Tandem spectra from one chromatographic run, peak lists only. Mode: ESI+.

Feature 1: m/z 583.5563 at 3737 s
231.192 56
241.211 179
242.303 111
258.283 57
267.029 139
268.849 194
279.291 215
283.276 101
285.240 102
286.222 135
287.209 73
308.322 78
315.196 185
429.478 131
504.429 73
506.700 77
527.544 120
564.764 220
565.582 999

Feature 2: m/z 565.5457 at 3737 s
123.158 129
137.176 154
142.111 84
149.140 365
150.086 182
151.141 100
152.105 82
163.176 64
164.191 60
165.187 204
177.222 144
178.148 128
192.219 150
194.047 124
196.155 214
207.257 83
219.268 64
220.160 196
221.266 54
225.271 178
226.266 97
233.192 64
234.219 250
240.274 135
280.986 101
282.218 79
291.350 592
298.293 179
307.308 553
309.369 999
411.205 87
424.040 61
468.115 124
489.872 74
509.463 85
548.639 176

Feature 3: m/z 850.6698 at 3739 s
183.973 999
667.632 31
709.706 252
727.705 20
790.718 35
791.589 451
832.741 27

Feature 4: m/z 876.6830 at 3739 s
184.109 767
394.400 53
508.308 100
566.545 40
572.381 40
578.347 71
594.025 84
594.968 69
603.559 61
610.307 77
638.390 44
647.236 42
683.837 78
693.694 64
694.644 80
696.738 95
697.682 29
714.511 202
715.892 34
727.481 33
733.564 96
735.648 142
752.759 66
789.644 38
800.897 47
817.598 343
820.731 44
821.532 80
832.307 36
833.896 45
836.718 52
840.734 36
844.245 36
846.588 83
858.620 999
859.726 320

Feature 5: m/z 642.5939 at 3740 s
275.073 41
312.966 153
329.293 69
339.363 53
341.320 236
342.357 218
343.371 46
349.334 39
367.353 41
369.306 267
383.401 245
397.466 76
404.328 41
425.468 70
453.502 240
461.375 57
467.553 172
481.654 92
489.405 74
515.305 46
531.648 46
537.560 164
544.481 46
565.739 107
571.592 70
582.535 77
585.483 109
586.486 42
599.735 43
606.648 57
607.636 555
610.348 41
612.722 41
624.623 999
625.656 809
640.352 48

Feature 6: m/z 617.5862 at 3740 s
135.159 65
149.170 55
265.322 201
275.343 58
279.240 454
281.320 39
289.273 69
293.244 57
305.322 45
307.319 704
335.330 562
341.316 117
361.429 42
543.610 55
559.680 57
581.658 128
599.658 999

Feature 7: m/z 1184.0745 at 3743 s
354.196 172
395.486 257
420.687 134
466.170 546
498.255 122
504.206 205
523.213 130
542.259 209
656.491 103
687.267 151
710.443 89
735.690 107
743.870 397
746.721 446
786.651 384
812.742 144
816.848 106
825.729 554
925.968 135
1019.708 161
1021.820 194
1038.544 128
1054.308 247
1056.059 220
1059.653 919
1068.709 289
1103.880 521
1120.592 162
1122.115 585
1123.593 248
1124.733 254
1129.716 203
1134.461 280
1163.757 866
1165.818 999
1166.764 513

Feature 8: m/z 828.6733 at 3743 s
184.082 999
185.081 122
186.085 55
243.127 36
418.078 23
461.234 67
462.468 29
486.355 23
487.162 26
488.355 254
489.312 101
490.234 34
491.253 35
510.358 26
515.603 59
516.322 36
519.924 37
544.446 45
574.491 38
576.510 94
603.636 42
605.430 80
629.605 30
648.774 92
665.863 24
730.651 22
759.568 33
769.612 65
799.265 79
801.649 87
810.858 219
811.648 45

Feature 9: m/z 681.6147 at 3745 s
267.142 16
311.277 36
341.304 63
368.423 12
383.366 16
384.265 12
393.370 13
395.394 26
397.188 12
401.271 12
407.426 15
408.486 27
409.388 21
415.345 46
417.229 22
436.511 12
439.418 18
440.376 13
443.275 15
466.526 23
468.486 17
535.771 12
537.781 24
548.512 12
563.779 13
619.753 12
621.580 72
639.582 22
645.695 21
646.591 36
647.502 29
663.465 117
664.459 36
670.117 12
673.130 12
681.607 999

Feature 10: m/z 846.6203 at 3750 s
124.999 21
146.982 104
184.073 999
185.077 60
186.077 48
641.586 29
663.567 82
787.560 112

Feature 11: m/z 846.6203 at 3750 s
183.939 78
455.285 29
460.441 37
492.383 40
522.410 44
639.503 37
643.633 25
659.629 22
661.639 249
663.661 27
666.803 34
705.573 36
723.518 191
748.667 47
787.591 999
790.559 29
803.660 79
828.809 146
838.324 34
842.217 23

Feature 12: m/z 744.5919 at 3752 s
183.972 999
480.449 25
504.377 71
603.624 121
684.618 104
685.607 58
725.861 21

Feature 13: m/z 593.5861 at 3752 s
113.120 42
127.005 108
141.137 179
141.989 39
153.109 57
155.091 259
169.194 313
183.164 71
184.166 78
197.210 140
223.225 128
239.215 73
263.262 276
266.281 44
278.299 48
281.289 999
282.065 41
284.285 63
295.368 134
309.275 380
311.251 78
313.249 153
319.344 219
327.388 208
335.922 86
336.875 34
353.402 470
355.426 109
379.126 49
382.230 36
400.075 41
527.247 58
534.473 51
574.684 92
575.565 547
576.654 45

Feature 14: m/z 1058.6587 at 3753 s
353.126 102
456.341 122
492.671 108
498.332 165
563.858 190
586.645 131
604.575 112
608.190 132
615.023 163
662.741 135
691.194 143
696.605 103
734.914 122
745.572 203
782.645 112
792.693 189
805.352 149
845.634 185
867.782 116
868.710 136
904.939 102
922.526 167
938.080 173
971.720 250
982.749 125
997.269 232
999.639 173
1000.528 110
1002.792 298
1016.970 272
1020.646 104
1022.018 116
1028.709 157
1031.876 588
1040.759 999
1041.922 175

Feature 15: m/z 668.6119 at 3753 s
95.086 29
266.284 92
283.263 250
284.294 166
311.294 328
312.298 112
313.303 57
327.175 22
329.171 21
369.299 62
383.315 40
384.384 80
451.385 25
479.408 122
493.425 51
632.631 70
650.644 999

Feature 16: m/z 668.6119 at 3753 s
283.196 93
311.358 218
312.361 45
313.297 34
328.258 25
624.594 21
650.699 999
651.393 49

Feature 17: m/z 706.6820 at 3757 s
125.000 22
184.073 999
411.349 22
454.220 20
580.365 24

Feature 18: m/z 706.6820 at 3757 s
184.033 451
185.093 11
261.323 17
339.356 10
393.384 13
407.373 12
411.478 69
437.400 10
451.497 10
453.308 15
454.212 10
461.414 44
463.452 21
477.552 11
523.510 13
533.509 12
545.535 72
559.287 10
564.623 10
565.720 120
577.501 10
579.356 75
580.414 338
581.467 36
583.666 13
618.432 12
630.666 47
631.582 10
645.614 11
648.681 134
671.662 55
675.506 16
688.656 47
689.644 181
690.532 13
706.680 999

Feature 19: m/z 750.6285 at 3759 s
183.982 999
185.023 230
186.036 59
364.182 31
390.280 42
626.691 22
707.608 41
732.460 27

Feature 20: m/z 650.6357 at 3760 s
165.210 38
184.059 33
218.225 34
247.212 26
258.066 25
276.242 25
283.246 54
297.200 28
310.681 36
313.249 64
314.190 52
321.352 43
329.089 53
334.125 22
340.305 117
353.665 20
355.338 86
368.432 46
376.679 26
384.399 106
395.380 39
411.446 54
487.531 23
504.601 30
532.815 27
558.606 330
565.593 87
575.532 30
576.683 338
590.518 40
592.886 22
604.386 49
608.175 25
614.667 24
632.614 999
633.499 167

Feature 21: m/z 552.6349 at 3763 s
382.456 25
491.200 23
495.329 149
496.311 999
497.379 132
534.401 39

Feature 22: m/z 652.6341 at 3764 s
111.117 105
150.100 84
153.177 90
188.161 95
268.264 198
286.274 133
297.278 999
311.294 901
327.173 244
334.179 87
372.335 113
389.238 107
500.020 90
564.391 104
627.100 114
634.658 278

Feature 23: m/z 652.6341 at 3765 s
284.316 65
286.302 37
295.201 27
297.212 312
309.288 20
311.372 292
327.254 46
344.423 27
367.384 27
547.432 21
579.328 21
616.114 29
625.412 25
626.977 20
634.711 999
635.490 231
643.350 34

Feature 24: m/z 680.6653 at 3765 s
161.081 741
200.883 812
241.174 999
286.731 658
309.186 867
323.258 858
352.329 824
412.368 811
460.438 800
551.775 837
662.649 887
662.749 942

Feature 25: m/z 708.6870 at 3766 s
96.962 23
125.156 23
133.086 39
141.047 28
144.097 24
146.982 133
184.073 999
185.077 250
186.077 70
253.175 28
282.772 25
283.868 23
326.918 33
360.957 26
405.258 26
447.336 29
495.267 90
508.978 34
513.093 30
551.328 248
569.982 26
594.011 27
607.389 155
613.639 28
663.445 39
667.236 112

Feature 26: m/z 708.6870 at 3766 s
246.831 64
305.030 126
389.277 156
403.124 90
474.340 207
561.644 278
562.636 312
563.811 999
584.537 216
585.920 212
637.494 117
652.365 240
678.658 314
680.574 129
685.393 160
686.511 293
690.128 397

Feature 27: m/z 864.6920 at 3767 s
184.071 181
497.409 33
541.487 22
681.653 160
682.589 44
741.785 33
805.602 999
806.772 42
837.617 23
846.896 42

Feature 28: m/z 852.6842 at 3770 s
183.966 999
184.938 70
645.740 31
669.641 28
711.686 115
793.748 292
809.663 45
834.952 33

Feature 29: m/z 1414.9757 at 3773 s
458.203 235
646.456 228
709.987 192
711.428 179
746.719 264
772.783 571
796.816 244
797.676 369
830.574 445
836.642 217
843.386 308
848.481 229
864.815 330
879.525 213
904.441 354
1046.329 283
1049.328 363
1080.034 344
1093.691 485
1095.819 175
1128.614 434
1158.160 179
1189.920 330
1242.334 465
1245.748 191
1278.998 486
1331.841 804
1337.430 249
1366.881 410
1370.998 381
1372.156 609
1375.878 665
1380.335 536
1397.044 393
1397.820 545
1414.968 999

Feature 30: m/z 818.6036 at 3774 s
184.043 999
185.082 386
186.042 130
289.118 46
360.223 90
377.377 149
428.267 52
478.440 106
492.191 60
505.237 34
525.459 71
535.424 48
552.732 67
554.252 99
576.532 72
609.713 84
651.620 144
677.672 154
695.749 134
724.391 222
738.580 20
759.610 874
760.330 86
775.725 314
799.870 68

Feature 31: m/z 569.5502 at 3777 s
212.850 162
233.268 271
253.272 241
279.329 387
320.901 126
459.759 219
479.039 107
483.159 261
523.278 417
525.188 134
542.265 440
550.092 999
551.510 505
552.586 286
554.395 175

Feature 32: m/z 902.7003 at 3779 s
183.958 999
490.460 22
492.524 27
493.415 36
546.271 21
581.771 24
592.581 75
617.920 26
719.755 48
761.647 491
815.689 30
842.678 123
843.657 293
844.760 32
858.697 32
883.723 44
884.714 104
885.637 48
902.698 574

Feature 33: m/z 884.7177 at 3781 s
184.060 101
423.380 58
461.355 54
462.225 31
464.726 46
475.203 32
482.288 41
490.462 77
516.243 53
518.381 28
546.376 27
547.390 29
563.358 31
600.242 44
601.648 34
602.375 133
603.554 83
604.515 60
618.604 37
627.194 114
629.584 69
684.539 95
702.664 56
764.563 38
797.653 26
798.559 33
825.849 97
827.082 66
840.876 60
842.105 55
850.723 73
857.175 62
860.555 90
865.856 52
867.217 216
884.707 999

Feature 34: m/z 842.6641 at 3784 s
184.018 999
185.030 127
517.430 31
702.989 30
784.692 70
810.768 23
824.861 22
825.711 73
826.875 24

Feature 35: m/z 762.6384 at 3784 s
183.983 999
185.035 86
185.903 70
199.220 24
213.100 26
345.011 37
434.295 47
477.439 62
480.232 40
620.699 49
621.664 121
638.799 49
639.605 72
665.565 39
675.872 32
719.629 63
720.601 40
745.394 44
753.539 27

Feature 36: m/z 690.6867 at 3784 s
184.025 999
265.255 196
266.320 206
267.246 40
305.261 42
321.389 93
350.352 159
351.412 190
352.348 107
365.345 52
405.296 52
406.385 100
407.445 125
408.434 156
433.833 47
440.368 62
453.378 94
531.618 55
540.813 67
549.569 245
551.712 44
562.275 52
565.536 828
579.576 256
598.171 61
605.742 70
616.685 195
630.571 67
631.420 92
632.775 234
634.746 43
642.852 63
649.988 85
655.755 111
672.810 236
673.722 576

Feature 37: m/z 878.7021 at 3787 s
183.989 999
184.925 43
297.267 32
528.604 24
542.278 26
564.509 35
565.784 37
596.500 34
617.558 29
639.570 40
694.610 20
695.732 671
696.712 36
737.710 382
745.447 21
801.612 27
818.582 88
819.632 646
820.675 183
821.487 37
835.822 52
836.850 40
840.566 23
860.650 57

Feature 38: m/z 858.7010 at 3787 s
184.007 999
185.105 35
385.270 88
418.087 22
464.816 31
474.527 88
511.171 123
513.314 51
521.340 42
542.938 110
548.724 46
576.386 49
590.402 73
593.607 39
602.280 69
626.680 22
634.520 27
660.963 29
673.688 126
674.604 47
694.653 24
715.522 56
735.850 113
739.862 58
754.566 64
760.785 67
799.730 82
812.855 71
814.533 36
816.101 183
816.818 92
823.911 43
838.835 32
840.997 94
844.956 45
850.621 68

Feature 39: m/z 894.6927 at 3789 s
184.033 488
399.193 91
464.351 123
468.225 210
487.332 193
492.478 116
500.358 184
528.340 731
548.657 232
551.736 154
572.287 249
584.591 99
599.291 122
611.456 395
612.389 999
639.540 97
740.671 453
742.517 156
749.967 174
771.725 435
782.533 139
794.801 186
796.620 192
797.642 256
804.602 153
834.194 159
835.633 671
836.660 243
841.539 348
850.370 237
851.358 113
853.675 252
859.780 110
866.391 120
877.077 522
877.730 423

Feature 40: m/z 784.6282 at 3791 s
392.359 64
446.414 227
488.237 96
501.146 99
536.639 72
586.208 89
639.517 27
660.530 169
661.697 236
662.628 94
702.843 68
714.636 114
725.508 999
756.139 154
759.087 253
766.642 410
770.301 76
771.364 212
774.524 93

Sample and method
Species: Homo sapiens
MS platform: LTQ Orbitrap Velos
Preparation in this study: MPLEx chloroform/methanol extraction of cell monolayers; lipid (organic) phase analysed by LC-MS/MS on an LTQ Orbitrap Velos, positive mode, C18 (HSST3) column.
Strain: Calu-3
Material: cultured lung cells, lipid extract
Time: 12 h
Method: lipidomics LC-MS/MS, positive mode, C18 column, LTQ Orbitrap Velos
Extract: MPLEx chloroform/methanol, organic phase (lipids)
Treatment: pandemic H1N1 influenza virus (Cal04)
Title: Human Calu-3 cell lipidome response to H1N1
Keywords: omics, lipidomics, H7N9
